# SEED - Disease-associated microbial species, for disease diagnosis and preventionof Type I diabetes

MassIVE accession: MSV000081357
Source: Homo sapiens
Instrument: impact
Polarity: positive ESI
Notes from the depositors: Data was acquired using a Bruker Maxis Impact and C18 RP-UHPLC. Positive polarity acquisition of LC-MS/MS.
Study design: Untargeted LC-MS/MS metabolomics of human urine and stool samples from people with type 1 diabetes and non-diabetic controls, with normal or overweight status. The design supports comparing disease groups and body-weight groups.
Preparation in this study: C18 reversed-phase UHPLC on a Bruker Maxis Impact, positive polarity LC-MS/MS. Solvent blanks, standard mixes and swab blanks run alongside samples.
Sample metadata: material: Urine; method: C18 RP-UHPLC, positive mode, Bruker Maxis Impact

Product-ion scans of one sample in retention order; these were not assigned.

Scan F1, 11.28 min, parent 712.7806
226.9489 4% | 667.3893 4% | 667.4570 90%
667.7919 100% | 668.1260 67% | 668.4623 33%
668.7978 11% | 669.1374 4% | 686.4729 4%
686.8035 5% | 687.1442 3% | 694.9666 3%
695.2354 3% | 709.4900 8% | 709.7387 15%
709.9888 14% | 710.1437 4% | 710.2401 7%
710.4886 7% | 710.8123 29% | 710.9933 3%
711.1468 31%

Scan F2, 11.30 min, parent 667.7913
666.7838 1% | 667.1182 1% | 667.4562 90%
667.7910 100% | 668.1253 68%

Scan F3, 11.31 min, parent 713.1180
667.4575 89% | 667.7916 100% | 668.1252 63%
668.4594 29% | 668.7950 14% | 669.1278 4%
686.8022 3% | 687.1327 3% | 687.4700 2%
694.9764 3% | 695.2252 3% | 695.4825 2%
695.7297 2% | 709.4890 7% | 709.7380 8%
709.9913 10% | 710.1382 2% | 710.2429 6%
710.4861 6% | 710.8118 25% | 711.1467 29%
711.4823 23%

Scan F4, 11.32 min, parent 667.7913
666.7833 1% | 667.1199 1% | 667.4563 92%
667.7907 100% | 668.1252 67%

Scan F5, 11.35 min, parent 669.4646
667.4564 88% | 667.7910 100%

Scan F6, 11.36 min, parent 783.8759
158.9639 1% | 226.9522 5% | 243.9396 1%
265.9618 1% | 362.9270 1% | 467.3066 1%
496.8337 1% | 525.3475 1% | 667.4547 4%
667.7902 7% | 668.1297 3% | 668.4534 2%
686.8610 1% | 764.1987 11% | 764.5300 17%
764.8643 10% | 765.1978 5% | 765.5427 2%
765.8564 1% | 780.5197 1% | 781.5225 1%
783.8776 100%

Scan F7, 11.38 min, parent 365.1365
90.9767 79% | 158.9649 48% | 161.0181 4%
226.9523 26% | 243.0990 10% | 363.1782 4%
365.1359 100%

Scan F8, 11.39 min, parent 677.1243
158.9644 6% | 226.9516 12% | 265.9602 9%
337.1063 23% | 338.1057 5% | 365.1367 45%
366.1402 9% | 387.2349 4% | 389.2520 9%
438.2913 5% | 447.2942 7% | 495.2642 4%
496.3304 4% | 505.3335 7% | 551.3352 5%
563.3794 3% | 607.3929 5% | 621.4204 7%
661.4542 5% | 661.7986 5% | 674.1324 4%
677.1252 100%

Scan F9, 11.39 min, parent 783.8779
90.9779 1% | 124.0876 1% | 158.9648 1%
226.9518 3% | 243.9411 1% | 265.9616 1%
525.3495 1% | 554.3710 1% | 583.3991 1%
667.4609 3% | 667.7893 2% | 668.1212 2%
668.4684 1% | 737.5048 1% | 764.1949 8%
764.5312 12% | 764.8662 7% | 765.1953 3%
765.5263 1% | 778.2982 1% | 781.0370 1%
783.8777 100%

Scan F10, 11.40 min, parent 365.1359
90.9768 83% | 105.0342 3% | 158.9642 49%
161.0197 5% | 226.9508 14% | 243.1008 5%
363.2201 3% | 365.1351 100%

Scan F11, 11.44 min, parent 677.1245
129.9866 5% | 158.9655 3% | 226.9527 9%
265.9610 11% | 337.1047 23% | 338.1059 6%
365.1364 49% | 366.1392 9% | 380.2455 3%
389.2498 5% | 409.2655 5% | 409.7633 3%
438.2903 4% | 447.2939 5% | 467.3098 6%
467.8080 3% | 496.3276 5% | 621.4193 3%
661.7975 4% | 662.1272 3% | 674.5934 3%
677.1229 100%

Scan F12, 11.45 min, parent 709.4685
226.9529 2% | 365.1367 20% | 366.1411 3%
667.4577 34% | 667.7917 29% | 668.1280 14%
668.4586 8% | 668.7933 2% | 686.1342 17%
686.4689 16% | 686.8054 87% | 687.1389 100%
687.4757 70% | 687.8085 28% | 688.1449 12%
688.4805 5% | 695.2297 3% | 707.4937 14%

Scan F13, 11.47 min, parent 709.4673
365.1363 11% | 366.1414 2% | 667.4561 16%
667.7905 15% | 668.1271 9% | 668.4616 5%
686.1331 11% | 686.4667 9% | 686.8052 85%
687.1387 100% | 687.4728 70% | 687.8071 36%
688.1431 13% | 688.4736 4% | 695.4838 2%
707.4925 10%

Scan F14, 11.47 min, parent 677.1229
157.1030 4% | 158.9648 4% | 226.9516 12%
265.9617 13% | 337.1049 31% | 338.1071 4%
351.2292 4% | 365.1356 55% | 366.1385 13%
380.2425 6% | 389.2503 6% | 409.2643 8%
438.2914 6% | 438.7886 4% | 447.2980 5%
467.3082 9% | 467.8144 4% | 496.3315 5%
621.4174 4% | 661.4544 4% | 661.7954 3%
677.1241 100%

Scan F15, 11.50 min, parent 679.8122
117.0905 6% | 337.1055 33% | 338.1066 6%
365.1347 75% | 366.1393 20% | 380.2458 8%
389.2530 7% | 409.2653 12% | 438.2895 13%
438.7888 6% | 447.2910 9% | 467.3080 10%
496.3270 10% | 525.3519 7% | 554.3707 6%
621.4182 6% | 661.4549 5% | 676.7872 91%
677.1229 100% | 677.4575 76% | 677.7904 37%
678.1297 11%

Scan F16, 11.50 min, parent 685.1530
380.2481 13% | 409.2636 11% | 409.7700 8%
438.2878 10% | 438.7899 9% | 447.2932 15%
467.3116 12% | 496.3289 9% | 496.8395 7%
505.3328 8% | 525.3497 7% | 563.3781 11%
621.4216 9% | 667.4574 100% | 667.7911 85%
668.1280 26% | 668.4604 7% | 679.4613 12%
683.4059 8%

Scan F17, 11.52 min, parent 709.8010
365.1360 6% | 667.4566 3% | 667.7927 3%
686.1331 4% | 686.4668 4% | 686.8038 91%
687.1393 100% | 687.4730 61% | 687.8080 36%
688.1415 14% | 688.4755 5% | 707.4940 4%

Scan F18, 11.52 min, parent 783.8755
158.9641 1% | 226.9515 2% | 243.9392 1%
265.9622 1% | 438.2862 1% | 467.3096 1%
496.3321 1% | 496.8417 1% | 525.3536 1%
667.7913 1% | 686.8101 1% | 687.1381 1%
687.4704 1% | 764.1967 1% | 764.5294 2%
764.8621 1% | 765.1995 1% | 783.8751 100%

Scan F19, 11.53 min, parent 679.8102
117.0905 10% | 313.1977 11% | 337.1043 45%
338.1077 11% | 351.2258 12% | 365.1353 100%
366.1401 23% | 380.2457 14% | 389.2503 14%
409.2674 26% | 438.2888 18% | 438.7881 11%
447.2922 17% | 467.3098 16% | 496.3356 16%
496.8351 11% | 505.3360 11% | 676.7894 90%
677.1229 91% | 677.4556 74% | 677.7930 28%
678.1295 11%

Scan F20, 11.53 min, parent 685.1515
186.1242 14% | 380.2443 19% | 389.2521 20%
409.2681 23% | 409.7634 14% | 438.2899 27%
438.7893 16% | 447.2899 23% | 467.3075 27%
467.8103 26% | 496.3322 21% | 496.8338 16%
505.3339 24% | 525.3513 23% | 563.3729 16%
621.4214 21% | 667.4553 100% | 667.7911 75%
668.1260 22% | 679.4598 34% | 683.4148 21%

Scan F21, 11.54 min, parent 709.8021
365.1348 4% | 686.1326 2% | 686.4693 3%
686.8038 98% | 687.1390 100% | 687.4735 66%
687.8078 32% | 688.1432 13% | 688.4764 4%
707.4904 4%

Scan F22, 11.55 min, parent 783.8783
226.9494 2% | 265.9608 1% | 409.2689 1%
686.8041 1% | 687.1416 1% | 687.4708 1%
764.1968 1% | 764.5349 1% | 764.8735 1%
783.8761 100%

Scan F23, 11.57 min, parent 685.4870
117.0918 40% | 380.2439 56% | 389.2506 55%
409.2670 71% | 438.2871 86% | 438.7886 40%
447.2935 100% | 467.3104 97% | 467.8075 61%
496.3328 75% | 505.3363 73% | 525.3514 59%
563.3790 47% | 621.4191 64% | 667.4562 97%
667.7906 100% | 679.4614 87% | 680.4622 39%
681.9109 55%

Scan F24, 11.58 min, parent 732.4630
226.9512 8% | 686.8044 91% | 687.1387 100%
687.4736 63% | 687.8090 27% | 688.1426 10%
688.4816 5% | 706.1470 3% | 706.4841 4%
710.8035 2% | 729.8237 4% | 730.1595 22%
730.4936 24% | 730.8273 20%

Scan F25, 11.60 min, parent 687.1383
686.1327 1% | 686.4672 1% | 686.8038 94%
687.1382 100% | 687.4727 67%

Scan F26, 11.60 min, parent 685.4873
380.2467 59% | 389.2492 70% | 409.2679 80%
438.2869 84% | 447.2939 100% | 467.3092 82%
496.3285 78% | 496.8305 38% | 505.3334 59%
525.3521 65% | 525.8551 39% | 563.3784 70%
621.4151 68% | 667.4579 57% | 667.7957 42%
668.1246 40% | 679.4597 87% | 681.9319 47%

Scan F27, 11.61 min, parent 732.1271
158.9648 2% | 226.9516 6% | 686.8044 81%
687.1376 100% | 687.4717 63% | 687.8080 31%
688.1401 11% | 688.4754 3% | 705.8071 2%
706.1539 4% | 706.4835 3% | 706.8173 3%
730.1590 18% | 730.4929 26%

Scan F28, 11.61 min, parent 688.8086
686.8030 84% | 687.1378 100%

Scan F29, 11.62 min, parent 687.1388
686.1312 1% | 686.4663 1% | 686.8040 95%
687.1387 100% | 687.4731 66%

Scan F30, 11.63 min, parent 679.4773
117.0907 16% | 175.1325 16% | 313.1985 16%
337.1049 49% | 351.2261 17% | 365.1352 100%
366.1386 28% | 371.2405 16% | 380.2453 33%
389.2499 27% | 409.2664 48% | 409.7702 24%
438.2888 40% | 438.7932 18% | 447.2928 36%
467.3101 49% | 467.8123 22% | 496.3303 38%
496.8305 17% | 525.3535 22% | 525.8514 16%
554.3721 20%

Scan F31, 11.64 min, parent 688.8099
686.8033 85% | 687.1377 100%

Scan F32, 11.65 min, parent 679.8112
117.0906 17% | 175.1329 11% | 313.1981 14%
337.1045 44% | 351.2255 20% | 365.1367 100%
366.1377 22% | 371.2383 13% | 380.2461 41%
380.7472 12% | 389.2496 27% | 409.2665 39%
409.7674 13% | 438.2872 44% | 438.7911 16%
447.2931 31% | 467.3114 42% | 467.8112 18%
496.3307 36% | 496.8357 19% | 505.3303 13%
525.3535 16%

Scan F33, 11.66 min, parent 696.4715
117.0878 4% | 158.9659 7% | 216.9239 5%
226.9515 16% | 380.2477 5% | 389.2528 10%
409.2646 5% | 438.2928 8% | 447.2899 8%
467.3059 6% | 467.8068 4% | 496.8311 6%
505.3313 8% | 563.3832 7% | 621.4186 9%
679.4643 13% | 680.4625 4% | 680.8002 5%
692.8026 6% | 693.4742 5% | 694.4774 4%
696.4719 100%

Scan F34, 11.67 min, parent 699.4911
158.9632 20% | 226.9516 81% | 362.9269 11%
380.2468 6% | 389.2523 7% | 409.2691 6%
430.9138 6% | 438.2883 6% | 447.2934 11%
467.3137 7% | 505.3411 6% | 563.3782 9%
621.4130 9% | 679.4614 8% | 695.9790 11%
696.1332 67% | 696.2307 5% | 696.4701 100%
696.8046 67% | 697.1370 38% | 697.4771 11%
697.8050 6%

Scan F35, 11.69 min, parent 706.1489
226.9513 7% | 365.1363 3% | 686.8042 97%
687.1389 100% | 687.4734 58% | 687.8080 25%
688.1412 8% | 688.4709 2% | 706.1507 21%

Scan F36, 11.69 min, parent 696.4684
117.0909 4% | 158.9636 3% | 226.9519 12%
380.2485 5% | 389.2548 7% | 409.2701 4%
438.2915 4% | 447.2941 6% | 467.3052 7%
467.8079 4% | 496.3298 5% | 505.3316 5%
563.3781 5% | 621.4193 6% | 622.4298 3%
679.4572 9% | 680.7936 3% | 681.1309 4%
681.4662 4% | 693.1305 4% | 693.4709 5%
696.4725 100%

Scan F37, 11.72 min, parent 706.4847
226.9520 6% | 365.1367 2% | 686.8049 98%
687.1389 100% | 687.4739 53% | 687.8078 24%
688.1432 8% | 688.4731 2% | 706.4855 30%

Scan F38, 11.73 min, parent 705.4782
158.9638 3% | 226.9512 13% | 365.1356 3%
686.8046 92% | 687.1393 100% | 687.4732 54%
687.8079 20% | 688.1420 5% | 705.4801 19%

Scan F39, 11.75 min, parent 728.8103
226.9507 6% | 265.9586 2% | 685.4337 3%
686.8051 93% | 687.1387 100% | 687.4727 57%
687.8055 23% | 688.1407 7% | 705.4841 24%
705.8149 29% | 706.0486 2% | 706.1506 75%
706.4852 95% | 706.8199 65% | 707.1538 34%
707.4911 12% | 707.8265 2% | 709.4929 4%
709.7407 4% | 709.9824 5% | 710.2361 3%
725.4928 3%

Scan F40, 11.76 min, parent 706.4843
158.9641 2% | 226.9510 8% | 365.1338 4%
686.8046 96% | 687.1389 100% | 687.4718 54%
687.8079 21% | 688.1422 6% | 688.4768 2%
706.4858 100%

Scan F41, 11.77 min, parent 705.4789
158.9645 5% | 226.9512 19% | 365.1359 5%
686.8040 89% | 687.1384 100% | 687.4731 55%
687.8066 17% | 688.1445 5% | 705.4811 29%

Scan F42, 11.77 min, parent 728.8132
226.9497 4% | 686.8046 58% | 687.1396 54%
687.4742 31% | 687.8048 14% | 688.1397 5%
688.4828 2% | 705.4786 16% | 705.8107 15%
706.1501 82% | 706.4857 100% | 706.8204 70%
707.1549 36% | 707.4891 11% | 707.8254 2%
709.4998 3% | 709.7347 5% | 709.9902 5%
725.4881 3%

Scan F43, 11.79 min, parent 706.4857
158.9636 1% | 226.9516 4% | 365.1359 3%
686.8040 43% | 687.1395 42% | 687.4728 24%
687.8084 11% | 688.1422 3% | 688.4767 1%
706.4864 100%

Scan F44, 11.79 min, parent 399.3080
90.9769 4% | 129.9867 10% | 158.9649 3%
197.9735 2% | 261.1097 3% | 397.2935 3%
399.3075 100%

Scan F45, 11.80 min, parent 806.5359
158.9641 4% | 226.9522 19% | 265.9624 13%
362.9285 4% | 783.5405 79% | 783.7800 3%
783.8745 100% | 784.1159 2% | 784.2094 73%
784.5445 42% | 784.8817 14% | 785.2156 6%
785.5423 2% | 802.5532 2% | 802.8870 9%
803.2250 21% | 803.5590 13% | 803.8942 9%
804.2284 3%

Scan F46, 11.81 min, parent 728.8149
226.9522 3% | 686.8043 15% | 687.1408 14%
687.4740 9% | 687.8068 4% | 705.4798 8%
705.8123 9% | 706.1518 88% | 706.4866 100%
706.8203 74% | 707.1556 38% | 707.4896 14%
707.8280 3% | 709.4869 3% | 709.9872 2%

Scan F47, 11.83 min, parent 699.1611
158.9640 28% | 226.9513 96% | 294.9383 7%
362.9241 14% | 380.2468 11% | 409.2670 20%
438.2884 19% | 438.7967 7% | 447.2940 10%
467.3110 18% | 467.8103 9% | 496.3361 11%
525.3488 12% | 679.4592 7% | 695.4760 20%
695.7294 19% | 695.9797 11% | 696.1340 94%
696.4685 100% | 696.8066 83% | 697.1390 30%
697.4764 13%

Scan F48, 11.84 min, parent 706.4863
158.9634 1% | 226.9507 2% | 365.1370 1%
686.8040 7% | 687.1393 8% | 687.4745 4%
687.8060 1% | 688.1426 1% | 706.4864 100%

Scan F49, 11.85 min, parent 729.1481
686.8038 6% | 687.1434 5% | 687.4740 3%
705.4794 4% | 705.8146 5% | 706.1519 98%
706.4865 100% | 706.8203 66% | 707.1541 33%
707.4915 16% | 707.8248 5%

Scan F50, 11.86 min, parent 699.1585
158.9642 27% | 226.9512 100% | 362.9237 13%
380.2451 13% | 389.2531 13% | 409.2689 19%
438.2899 25% | 438.7883 11% | 447.2929 12%
467.3093 24% | 467.8121 11% | 496.3350 13%
505.3303 13% | 525.3510 9% | 554.3740 11%
695.4843 21% | 695.7330 18% | 695.9832 14%
696.1358 61% | 696.4701 73% | 696.8038 54%
697.1422 22%

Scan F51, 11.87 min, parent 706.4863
226.9504 1% | 365.1355 1% | 686.8063 3%
687.1382 3% | 687.4742 2% | 687.8087 1%
706.4868 100%

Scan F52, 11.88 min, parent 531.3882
90.9772 8% | 114.0905 2% | 120.9884 3%
129.9867 2% | 142.1241 4% | 158.9635 16%
191.0649 2% | 226.9493 10% | 529.3158 3%
529.3643 4% | 529.4648 2% | 531.3869 100%

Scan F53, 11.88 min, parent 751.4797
226.9518 4% | 265.9590 3% | 687.1343 3%
705.8128 2% | 706.1522 100% | 706.4872 93%
706.8207 75% | 706.9725 2% | 707.1553 45%
707.4899 19% | 707.8262 6% | 725.1603 5%
725.4915 4% | 725.8323 3% | 726.1741 3%
730.1528 4% | 748.8336 4% | 749.1707 3%
749.5067 27% | 749.8413 33% | 749.9425 4%

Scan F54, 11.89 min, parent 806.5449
90.9766 4% | 158.9639 7% | 226.9514 27%
265.9621 16% | 294.9359 4% | 362.9232 5%
469.9222 3% | 706.1568 4% | 706.4863 7%
706.8234 4% | 783.5405 85% | 783.8766 100%
784.2100 73% | 784.5455 40% | 784.8810 15%
785.2147 8% | 802.5624 3% | 802.8903 31%
803.2225 54% | 803.5576 38% | 803.8969 19%
804.2295 9%

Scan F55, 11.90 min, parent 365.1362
90.9771 92% | 105.0341 5% | 158.9637 71%
226.9508 19% | 243.1006 9% | 365.1351 100%

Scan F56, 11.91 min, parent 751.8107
226.9529 6% | 706.1526 100% | 706.3819 3%
706.4870 100% | 706.8217 59% | 707.1563 31%
707.4906 14% | 707.8245 4% | 725.4946 2%
749.1744 3% | 749.5104 19% | 749.8407 23%
749.9554 3% | 750.1757 21%

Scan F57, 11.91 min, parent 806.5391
158.9629 7% | 226.9510 24% | 265.9615 14%
362.9273 3% | 401.9395 3% | 430.9122 5%
706.1557 4% | 706.4866 7% | 706.8251 3%
707.4952 3% | 783.4398 3% | 783.5419 90%
783.8793 100% | 784.2130 49% | 784.5451 31%
784.8759 21% | 785.2125 7% | 802.8905 34%
803.2260 73% | 803.5592 45% | 803.8918 23%
804.2271 8%

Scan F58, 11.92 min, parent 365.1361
90.9764 67% | 105.0321 4% | 158.9637 43%
161.0193 5% | 226.9500 18% | 243.0991 7%
363.2159 3% | 365.1362 100%

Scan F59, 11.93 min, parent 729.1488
706.1525 98% | 706.4865 100% | 706.8210 64%
707.1556 34% | 707.4901 14% | 707.8248 5%
725.8298 2%

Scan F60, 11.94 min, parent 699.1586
158.9642 17% | 226.9515 100% | 351.2226 14%
380.2481 25% | 380.7484 11% | 389.2518 20%
409.2679 26% | 409.7705 15% | 438.2872 28%
438.7909 12% | 447.2936 22% | 467.3096 38%
467.8102 14% | 496.3297 28% | 496.8375 11%
505.3341 15% | 525.3514 19% | 525.8527 13%
554.3770 15% | 679.4594 12% | 695.4790 15%
695.7294 12%

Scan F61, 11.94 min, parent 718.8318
117.0899 6% | 158.9642 6% | 226.9522 33%
243.9409 9% | 351.2273 5% | 362.9253 5%
380.2466 5% | 389.2508 11% | 409.2646 6%
438.2913 5% | 447.2905 14% | 467.3096 7%
505.3366 5% | 563.3828 5% | 621.4119 6%
679.4620 9% | 715.4817 56% | 715.8176 100%
716.0574 5% | 716.1539 49% | 716.4880 24%
716.8251 8%

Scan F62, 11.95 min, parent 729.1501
706.1517 95% | 706.4864 100% | 706.8211 67%
707.1550 33% | 707.4893 13% | 707.8246 4%
725.4991 2% | 725.8318 3%

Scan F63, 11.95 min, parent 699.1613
117.0902 27% | 158.9638 32% | 186.1234 17%
226.9512 100% | 351.2253 23% | 371.2398 20%
380.2470 27% | 389.2508 25% | 409.2653 47%
409.7697 18% | 438.2876 63% | 438.7884 28%
447.2940 33% | 467.3095 50% | 496.3307 39%
505.3326 17% | 525.3520 33% | 525.8526 18%
554.3776 21% | 554.8751 21% | 695.4767 28%
695.9771 17%
